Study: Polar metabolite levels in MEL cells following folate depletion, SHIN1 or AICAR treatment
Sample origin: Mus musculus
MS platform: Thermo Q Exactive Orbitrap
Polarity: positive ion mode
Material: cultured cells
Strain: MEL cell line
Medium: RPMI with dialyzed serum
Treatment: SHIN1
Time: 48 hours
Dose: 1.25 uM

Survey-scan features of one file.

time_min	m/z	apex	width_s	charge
8.59	346.125	4.6e5	13	1
8.59	306.082	3.8e5	18	-
8.59	354.084	3.5e5	11	-
8.59	393.051	3.3e5	7	-
8.59	263.000	3.2e5	9	-
8.59	391.054	2.7e5	8	-
8.59	257.049	2.3e5	7	-
8.61	190.035	2.1e6	9	-
8.61	232.043	1.9e6	11	-
8.61	129.018	1.9e6	9	-
8.61	202.035	1.9e6	9	-
8.61	160.024	1.9e6	11	-
8.61	204.051	1.7e6	11	-
8.61	192.087	1.7e6	16	-
8.61	230.027	1.6e6	11	-
8.61	374.070	1.6e6	24	1
8.61	208.046	1.6e6	9	-
8.61	229.082	1.5e6	14	-
8.61	210.061	1.5e6	9	-
8.61	180.087	1.5e6	34	-
8.61	175.024	1.4e6	9	-
8.61	178.035	1.3e6	25	-
8.61	162.040	1.2e6	23	-
8.61	176.092	1.2e6	20	-
8.61	313.034	1.2e6	7	1
8.61	258.045	1.1e6	6	-
8.61	294.082	9.9e5	8	-
8.61	146.045	9.8e5	41	-
8.61	342.120	9.6e5	7	-
8.61	322.107	9.4e5	8	1
8.61	156.029	9.0e5	23	-
8.61	209.077	8.9e5	11	-
8.61	180.051	8.9e5	11	-
8.61	183.077	8.8e5	14	-
8.61	220.082	8.3e5	32	-
8.61	214.032	8.2e5	27	-
8.61	191.067	8.0e5	27	-
8.61	184.108	7.5e5	16	-
8.61	276.072	6.9e5	20	1
8.61	176.056	6.9e5	11	-
8.61	307.083	6.4e5	6	-
8.61	118.050	6.4e5	27	-
8.61	290.056	6.2e5	7	-
8.61	225.091	5.6e5	9	-
8.61	225.072	5.5e5	11	-
8.61	157.013	5.5e5	7	-
8.61	164.056	5.4e5	11	-
8.61	144.029	5.0e5	23	-
8.61	256.043	5.0e5	8	-
8.61	299.037	4.9e5	7	-
8.61	206.066	4.9e5	25	-
8.61	158.045	4.9e5	20	-
8.61	153.066	4.8e5	14	-
8.61	347.076	4.7e5	8	-
8.61	211.072	4.3e5	11	-
8.61	182.045	4.1e5	20	-
8.61	228.090	4.1e5	14	-
8.61	230.078	4.0e5	11	-
8.61	236.113	4.0e5	11	-
8.61	220.095	4.0e5	14	-
8.61	166.091	4.0e5	14	-
8.61	117.018	3.7e5	9	-
8.61	229.035	3.6e5	9	-
8.61	266.087	3.6e5	26	-
8.61	259.045	3.5e5	8	-
8.61	329.008	3.4e5	7	-
8.61	312.038	3.4e5	6	-
8.61	264.072	3.2e5	20	-
8.61	189.051	3.0e5	9	-
8.61	218.030	3.0e5	14	-
8.61	188.056	2.9e5	16	-
8.61	241.035	2.9e5	16	-
8.61	276.035	2.9e5	9	-
8.61	143.082	2.7e5	27	-
8.61	341.124	2.6e5	7	-
8.61	227.055	2.6e5	14	-
8.61	264.089	2.5e5	7	-
8.61	246.061	2.5e5	20	-
8.61	420.075	2.5e5	7	-
8.61	290.087	2.3e5	46	-
8.61	167.075	2.3e5	46	-
8.61	275.040	2.3e5	7	-
8.63	274.092	1.8e6	11	1
8.63	292.103	3.5e5	18	-
8.63	373.105	2.7e5	5	-
8.65	314.085	1.5e6	7	-
8.65	238.092	1.4e6	16	-
8.65	401.215	1.2e6	15	1
8.65	275.088	1.2e6	31	1
8.65	230.114	9.1e5	14	-
8.65	191.103	8.7e5	14	-
8.65	265.140	8.0e5	10	1
8.65	177.051	7.2e5	11	-
8.65	260.172	7.1e5	11	-
8.65	244.093	6.6e5	11	-
8.65	194.085	6.5e5	114	-
8.65	138.600	6.3e5	9	-
8.65	265.112	6.1e5	20	-
8.65	360.140	5.3e5	15	1
8.65	226.180	4.9e5	75	-
8.65	352.104	4.2e5	6	-
8.65	297.069	3.6e5	10	-
8.65	189.985	3.5e5	11	-
8.65	402.144	3.4e5	9	-
8.65	250.051	3.0e5	16	-
8.65	119.082	2.5e5	9	-
8.65	410.110	2.3e5	9	-
8.65	387.089	2.3e5	11	-
8.69	90.092	6.2e5	16	-
8.69	207.098	4.1e5	18	-
8.69	251.051	2.8e5	7	-
8.73	107.066	1.2e6	16	-
8.73	213.087	9.3e5	11	-
8.73	311.109	3.0e5	10	-
8.73	328.114	2.9e5	11	1
8.75	358.198	3.3e5	8	-
8.76	332.147	1.3e6	11	1
8.76	218.114	1.2e6	18	-
8.76	432.155	9.2e5	15	1
8.76	78.067	8.5e5	14	-
8.76	375.199	5.2e5	18	1
8.76	950.822	4.6e5	11	-
8.76	124.073	3.8e5	11	-
8.76	247.129	2.3e5	11	-
8.80	118.079	1.5e6	14	-
8.80	132.060	5.8e5	20	-
8.80	310.113	4.5e5	11	-
8.80	157.074	4.4e5	14	-
8.80	230.186	4.1e5	9	-
8.84	164.085	6.9e5	14	-
8.84	167.045	6.7e5	16	-
8.84	86.096	3.3e5	18	-
8.84	241.023	3.1e5	9	-
8.84	337.091	3.1e5	16	-
8.84	307.040	2.9e5	11	-
8.86	333.086	7.7e5	39	-
8.88	132.060	1.3e6	9	-
8.88	251.124	1.2e6	11	-
8.88	698.265	8.6e5	11	-
8.88	258.145	4.4e5	11	-
8.88	258.153	3.6e5	11	-
8.88	441.195	2.6e5	6	-
8.88	74.097	2.5e5	64	-
8.92	361.087	1.9e6	14	-
8.92	262.103	1.5e6	11	-
8.92	132.071	1.5e6	16	-
8.92	296.066	1.2e6	14	-
8.92	283.110	9.7e5	11	-
8.92	136.062	8.7e5	9	-
8.92	132.073	5.8e5	11	-
8.92	132.106	4.4e5	14	-
8.92	469.198	4.3e5	12	-
8.92	261.605	4.0e5	10	-
8.92	397.154	3.9e5	11	-
8.92	132.025	3.5e5	16	-
8.92	445.163	3.5e5	14	-
8.92	537.196	3.3e5	10	-
8.92	312.121	3.0e5	14	-
8.92	253.148	2.8e5	27	-
8.92	523.200	2.5e5	9	-
8.92	352.088	2.4e5	14	-
8.92	318.078	2.4e5	18	-
8.92	468.155	2.3e5	5	-
8.92	414.065	2.3e5	21	-
8.92	270.110	2.2e5	10	-
8.93	261.172	4.7e5	16	-
8.93	261.180	3.4e5	14	-
8.95	402.133	2.0e6	14	1
8.95	113.071	1.8e6	9	-
8.95	133.063	7.0e5	16	-
8.95	296.098	6.2e5	15	-
8.95	401.137	5.0e5	12	-
8.95	386.169	4.9e5	9	-
8.95	71.073	3.7e5	16	-
8.95	133.080	2.9e5	11	-
8.95	194.078	2.8e5	14	-
8.95	294.109	2.8e5	15	-
8.97	322.124	3.7e5	11	-
8.99	257.999	1.1e6	15	-
8.99	258.218	1.1e6	11	-
8.99	132.070	7.7e5	20	-
8.99	432.144	7.6e5	8	-
8.99	258.137	6.5e5	16	-
8.99	258.080	6.5e5	12	-
8.99	340.153	3.5e5	9	-
8.99	431.148	3.0e5	8	-
8.99	297.069	2.9e5	14	-
8.99	258.035	2.6e5	10	-
8.99	302.063	2.3e5	9	-
9.01	446.159	1.1e6	17	-
9.01	380.112	9.7e5	14	1
9.01	275.088	8.0e5	14	-
9.03	83.060	6.9e5	16	-
9.03	159.077	6.5e5	14	-
9.03	343.153	6.4e5	22	-
9.03	92.059	3.3e5	11	-
9.03	198.124	3.2e5	20	-
9.03	130.062	2.7e5	18	-
9.03	349.088	2.6e5	11	-
9.07	405.209	6.6e5	14	1
9.07	193.083	5.7e5	11	-
9.07	309.129	5.4e5	10	-
9.07	308.108	4.8e5	7	-
9.07	162.076	3.4e5	16	-
9.07	230.096	3.0e5	11	-
9.07	258.004	3.0e5	3	-
9.07	328.187	2.7e5	13	-
9.08	297.058	2.5e5	11	-
9.10	252.144	2.1e6	77	1
9.10	119.045	1.9e6	11	-
9.10	277.103	9.9e5	9	1
9.10	173.056	7.0e5	9	-
9.10	261.108	6.8e5	13	-
9.10	203.053	6.0e5	11	-
9.10	376.129	5.6e5	10	1
9.10	234.077	4.9e5	18	-
9.10	148.043	3.6e5	11	-
9.10	189.051	3.4e5	11	-
9.10	240.072	3.4e5	9	-
9.10	342.073	3.0e5	13	1
9.10	335.095	2.6e5	15	-
9.10	172.061	2.5e5	20	-
9.10	131.118	2.4e5	14	-
9.14	320.091	1.8e6	16	-
9.14	201.051	4.0e5	23	-
9.14	329.146	3.9e5	14	1
9.14	302.071	3.6e5	9	-
9.14	125.071	3.4e5	16	-
9.14	118.066	3.3e5	21	-
9.14	143.045	2.8e5	11	-
9.14	74.060	2.4e5	41	-
9.14	333.094	2.3e5	10	-
9.14	144.066	2.3e5	18	-
9.18	223.048	6.3e5	11	-
9.18	197.092	4.9e5	43	-
9.18	330.140	3.7e5	21	1
9.18	248.035	3.3e5	14	-
9.18	279.686	2.7e5	18	2
9.18	233.113	2.5e5	11	-
9.22	147.070	1.8e6	11	-
9.22	123.041	1.0e6	66	-
9.22	154.100	8.6e5	16	-
9.22	147.084	7.4e5	23	-
9.22	191.041	5.7e5	11	-
9.22	189.124	3.6e5	16	-
9.22	147.089	2.8e5	18	-
9.26	130.055	1.9e6	16	-
9.26	147.029	7.9e5	14	-
9.26	130.010	6.4e5	14	-
9.26	147.086	6.0e5	16	-
9.26	235.634	5.6e5	14	-
9.26	130.057	5.5e5	21	-
9.26	394.136	5.3e5	13	1
9.26	151.048	5.3e5	14	-
9.26	185.032	4.7e5	14	-
9.26	152.032	4.5e5	11	-
9.26	147.066	4.2e5	21	-
9.26	316.127	3.2e5	9	-
9.26	129.139	2.9e5	18	-
9.28	358.164	6.7e5	11	1
9.29	171.077	2.1e6	18	1
9.29	87.055	9.2e5	7	-
9.29	131.047	8.2e5	16	-
9.29	428.037	7.8e5	11	1
9.29	524.059	6.9e5	10	1
9.29	384.549	5.9e5	8	2
9.29	85.048	5.5e5	16	-
9.29	293.146	4.6e5	11	-
9.29	210.073	3.7e5	9	-
9.29	119.090	2.4e5	50	-
9.29	266.087	2.4e5	6	-
9.33	686.099	1.7e6	14	1
9.33	73.790	1.5e6	14	-
9.33	73.789	9.8e5	14	-
9.33	147.068	8.7e5	18	-
9.33	126.022	7.9e5	14	-
9.33	130.090	6.2e5	11	-
9.33	73.902	3.1e5	7	-
9.33	330.095	3.0e5	14	-
9.33	848.134	3.0e5	9	-
9.33	424.571	2.9e5	8	2
9.33	768.090	2.5e5	11	-
9.33	383.094	2.4e5	11	-
9.35	333.564	1.0e6	13	2
9.37	113.071	1.5e6	9	-
9.37	174.088	1.1e6	14	-
9.37	220.082	4.2e5	14	-
9.37	203.103	3.5e5	9	-
9.37	157.061	3.4e5	34	-
9.37	281.062	2.9e5	10	1
9.37	188.103	2.7e5	23	-
9.37	86.097	2.6e5	11	-
9.41	199.072	4.0e5	16	-
9.41	361.057	3.5e5	9	1
9.41	263.003	3.1e5	11	-
9.43	323.145	4.8e5	10	1
9.43	287.083	2.8e5	9	-
9.45	268.103	1.5e6	11	1
9.45	192.050	1.0e6	34	-
9.45	141.018	1.0e6	11	-
9.45	298.040	7.9e5	13	-
9.45	74.024	6.7e5	11	-
9.45	177.025	6.5e5	14	-
9.45	133.056	5.0e5	9	-
9.45	171.017	4.8e5	9	-
9.45	134.058	4.8e5	11	-
9.45	129.018	4.6e5	14	-
9.45	194.066	4.3e5	11	-
9.45	389.178	3.9e5	10	1
9.45	329.062	3.7e5	13	-
9.45	231.098	3.4e5	39	-
9.45	360.150	3.4e5	14	1
9.45	205.082	3.3e5	14	-
9.45	258.061	3.1e5	14	-
9.45	383.039	3.1e5	8	-
9.45	385.172	3.0e5	11	1
9.45	139.087	2.8e5	25	-
9.45	493.112	2.6e5	7	-
9.47	365.105	7.2e5	10	1
9.47	440.134	3.2e5	14	-
9.47	365.130	2.3e5	9	-
9.48	361.183	1.2e6	14	1
9.48	420.107	4.9e5	10	1
9.48	144.982	3.4e5	48	-
9.48	255.059	3.4e5	14	-
9.48	404.112	2.7e5	10	1
9.48	304.114	2.5e5	8	-
9.48	176.103	2.4e5	21	-
9.48	210.061	2.3e5	21	-
9.48	219.996	2.3e5	11	-
9.50	473.120	1.1e6	11	1
9.50	322.125	2.9e5	9	-
9.52	190.071	2.0e6	11	-
9.52	292.042	1.1e6	11	1
9.52	188.019	9.8e5	14	-
9.52	174.040	9.2e5	37	-
9.52	172.061	8.8e5	14	-
9.52	251.070	8.1e5	10	1
9.52	321.093	7.1e5	14	1
9.52	144.066	5.7e5	16	-
9.52	306.082	5.6e5	13	1
9.52	334.125	5.4e5	11	1
9.52	446.187	4.3e5	15	1
9.52	294.082	3.9e5	16	1
9.52	305.098	3.7e5	15	-
9.52	134.045	3.5e5	14	-
9.52	293.098	3.0e5	11	-
9.52	163.072	2.9e5	21	-
9.52	187.071	2.4e5	25	-
9.56	239.139	1.7e6	18	1
9.56	86.060	1.7e6	14	-
9.56	87.044	1.4e6	11	-
9.56	338.342	1.4e6	17	1
9.56	191.067	1.3e6	14	-
9.56	339.104	1.3e6	13	1
9.56	180.087	1.3e6	18	-
9.56	263.088	1.2e6	10	-
9.56	185.092	8.7e5	23	-
9.56	231.983	7.5e5	14	-
9.56	361.086	7.0e5	13	-
9.56	228.196	6.5e5	46	-
9.56	159.998	5.2e5	9	-
9.56	226.180	4.0e5	23	-
9.56	247.093	3.9e5	25	-
9.56	229.046	3.6e5	9	-
9.56	215.067	3.6e5	16	-
9.56	213.048	3.3e5	16	-
9.56	154.045	3.2e5	52	-
9.56	194.118	3.0e5	48	-
9.56	185.056	3.0e5	21	-
9.56	264.072	2.9e5	10	-
9.56	272.088	2.8e5	9	-
9.56	172.116	2.6e5	23	-
9.56	204.087	2.5e5	21	-
9.56	216.098	2.5e5	16	-
9.56	201.087	2.4e5	21	-
9.56	232.082	2.4e5	21	-
9.56	112.051	2.4e5	23	-
9.56	248.077	2.3e5	16	-
9.56	280.114	2.2e5	9	-
9.58	336.093	2.4e5	14	-
9.58	265.103	2.3e5	19	-
9.60	219.098	1.0e6	23	-
9.60	267.098	9.3e5	9	-
9.60	296.109	6.8e5	8	-
9.60	276.196	6.4e5	27	1
9.60	246.097	6.0e5	11	-
9.60	203.114	5.0e5	11	-
9.60	217.082	5.0e5	16	-
9.60	361.172	4.8e5	9	1
9.60	238.092	4.8e5	18	-
9.60	128.107	4.6e5	46	-
9.60	279.159	4.0e5	29	-
9.60	245.077	3.8e5	18	-
9.60	152.072	3.7e5	11	-
9.60	276.119	3.5e5	11	-
9.60	440.977	3.3e5	9	1
9.60	167.082	3.1e5	11	-
9.60	173.056	3.1e5	16	-
9.60	120.045	3.1e5	11	-
